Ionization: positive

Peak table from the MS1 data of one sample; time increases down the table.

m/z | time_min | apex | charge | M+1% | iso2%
165.997 | 10.24 | 6.1e0 | - | - | -
393.602 | 10.24 | 4.1e0 | - | - | -
155.976 | 10.24 | 4.1e0 | - | - | -
109.024 | 10.24 | 4.1e0 | - | - | -
184.985 | 10.25 | 1.9e1 | - | - | -
145.930 | 10.25 | 1.3e1 | - | - | -
731.278 | 10.26 | 3.1e1 | - | - | -
171.996 | 10.26 | 1.2e1 | - | - | -
121.103 | 10.26 | 5.1e0 | - | - | -
740.231 | 10.26 | 2.0e0 | - | - | -
784.244 | 10.26 | 2.0e0 | - | - | -
575.238 | 10.27 | 1.1e1 | - | - | -
568.265 | 10.27 | 6.1e0 | - | - | -
102.125 | 10.27 | 4.1e0 | - | - | -
182.986 | 10.28 | 1.9e1 | - | - | -
677.378 | 10.28 | 1.8e1 | - | - | -
705.313 | 10.28 | 9.1e0 | - | - | -
182.980 | 10.30 | 1.5e1 | - | - | -
131.966 | 10.30 | 5.3e0 | - | - | -
358.164 | 10.30 | 5.1e0 | - | - | -
209.203 | 10.30 | 4.1e0 | - | - | -
360.822 | 10.30 | 3.0e0 | - | - | -
154.988 | 10.31 | 2.0e1 | - | - | -
184.988 | 10.31 | 1.9e1 | - | - | -
138.983 | 10.31 | 7.4e0 | - | - | -
377.310 | 10.31 | 3.0e0 | - | - | -
159.964 | 10.32 | 1.0e1 | - | - | -
122.968 | 10.32 | 3.0e0 | - | - | -
521.039 | 10.32 | 2.0e0 | - | - | -
381.266 | 10.32 | 1.5e1 | - | - | -
117.935 | 10.32 | 5.1e0 | - | - | -
124.962 | 10.32 | 3.0e0 | - | - | -
182.191 | 10.32 | 2.0e0 | - | - | -
115.968 | 10.33 | 1.8e1 | - | - | -
260.897 | 10.33 | 8.7e0 | - | - | -
127.968 | 10.33 | 5.1e0 | - | - | -
351.246 | 10.33 | 3.0e0 | - | - | -
346.296 | 10.34 | 2.4e1 | - | - | -
368.147 | 10.34 | 1.9e1 | - | - | -
169.980 | 10.34 | 1.7e1 | - | - | -
